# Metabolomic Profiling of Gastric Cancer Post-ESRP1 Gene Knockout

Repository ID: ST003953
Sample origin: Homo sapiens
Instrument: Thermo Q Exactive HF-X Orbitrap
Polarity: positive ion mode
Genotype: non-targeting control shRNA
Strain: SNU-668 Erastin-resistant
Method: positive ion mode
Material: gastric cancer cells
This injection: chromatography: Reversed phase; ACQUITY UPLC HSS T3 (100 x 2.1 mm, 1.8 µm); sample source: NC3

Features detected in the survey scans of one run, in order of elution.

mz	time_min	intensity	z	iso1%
123.0440	0.58	7.3e6	-	-
346.0468	0.58	4.8e6	-	-
102.0916	0.58	4.7e6	-	-
134.0269	0.58	3.7e6	-	-
352.0540	0.58	3.5e6	-	-
142.0262	0.58	1.9e6	-	-
241.1542	0.58	1.7e6	-	-
445.9714	0.58	1.7e6	-	-
152.0316	0.58	1.5e6	-	-
382.8647	0.58	1.5e6	-	-
175.1075	0.58	1.3e6	-	-
88.0219	0.58	1.2e6	-	-
220.0188	0.58	1.1e6	-	-
173.0781	0.58	1.1e6	-	-
83.0608	0.58	1.0e6	-	-
175.9983	0.58	9.6e5	-	-
489.1132	0.58	9.3e5	-	-
160.0246	0.58	8.9e5	-	-
119.0897	0.59	1.5e7	1	8
86.0968	0.59	8.8e6	-	-
82.0655	0.59	6.9e6	-	-
198.0369	0.59	4.7e6	-	-
176.9995	0.59	4.6e6	-	-
176.0047	0.59	3.4e6	-	-
119.0492	0.59	3.3e6	-	-
374.0358	0.59	2.2e6	-	-
269.0872	0.59	2.2e6	-	-
134.0350	0.59	2.2e6	-	-
368.0283	0.59	2.1e6	-	-
398.8387	0.59	1.8e6	-	-
313.0285	0.59	1.6e6	-	-
162.0758	0.59	1.5e6	-	-
360.0316	0.59	1.4e6	-	-
286.0958	0.59	1.3e6	-	-
318.1185	0.59	1.2e6	-	-
329.0029	0.59	1.1e6	-	-
427.1072	0.59	1.1e6	-	-
214.0108	0.59	1.1e6	-	-
271.0740	0.59	1.1e6	-	-
213.1230	0.59	1.1e6	-	-
194.9662	0.59	9.8e5	-	-
114.0550	0.59	9.4e5	-	-
310.1753	0.59	8.6e5	-	-
295.0656	0.59	5.3e6	-	-
147.0438	0.59	3.0e6	-	-
138.0427	0.59	2.8e6	-	-
311.0393	0.59	2.3e6	-	-
254.1241	0.59	1.8e6	-	-
252.1084	0.59	1.7e6	-	-
151.0577	0.59	1.2e6	-	-
273.0834	0.59	1.2e6	-	-
235.9927	0.59	9.2e5	-	-
90.5262	0.59	8.1e5	-	-
80.0499	0.60	1.4e7	-	-
114.0734	0.60	7.2e6	-	-
652.0514	0.60	1.5e6	-	-
113.0597	0.60	7.8e5	-	-
88.0760	0.61	5.2e6	-	-
105.0732	0.62	2.7e6	-	-
142.0347	0.62	2.5e6	-	-
75.0809	0.62	1.2e6	-	-
668.0254	0.62	8.8e5	-	-
161.0656	0.63	1.2e6	-	-
106.0501	0.63	6.0e6	-	-
119.0190	0.63	1.8e6	-	-
101.0086	0.63	8.3e5	-	-
203.2227	0.64	8.6e6	1	11
129.1386	0.64	1.9e6	-	-
102.1154	0.64	8.9e5	-	-
105.0035	0.66	4.3e6	-	-
157.0105	0.66	2.1e6	-	-
630.0692	0.66	1.2e6	-	-
161.0292	0.66	8.0e5	-	-
88.0761	0.66	5.6e6	1	6
131.0188	0.66	1.9e6	-	-
159.0136	0.67	1.4e7	-	-
147.0500	0.67	4.5e6	1	15
73.0653	0.67	3.6e6	-	-
189.0968	0.67	2.4e6	-	-
179.0216	0.67	1.9e6	-	-
87.0808	0.67	1.4e6	-	-
192.0321	0.67	1.1e6	-	-
129.0396	0.67	1.0e6	-	-
103.1120	0.68	9.1e6	-	-
91.0577	0.68	8.0e6	1	5
132.0767	0.68	7.1e6	-	-
121.0648	0.68	5.3e6	1	13
347.0241	0.68	3.7e6	1	11
219.0709	0.68	3.6e6	-	-
83.0859	0.68	3.5e6	-	-
228.9953	0.68	2.9e6	-	-
249.0449	0.68	2.8e6	1	17
223.0632	0.68	2.1e6	-	-
362.9981	0.68	1.4e6	-	-
426.9903	0.68	1.3e6	-	-
325.0422	0.68	1.3e6	-	-
145.0344	0.68	9.9e5	-	-
450.0175	0.68	9.9e5	-	-
90.0553	0.69	6.8e6	-	-
86.9931	0.69	2.6e6	-	-
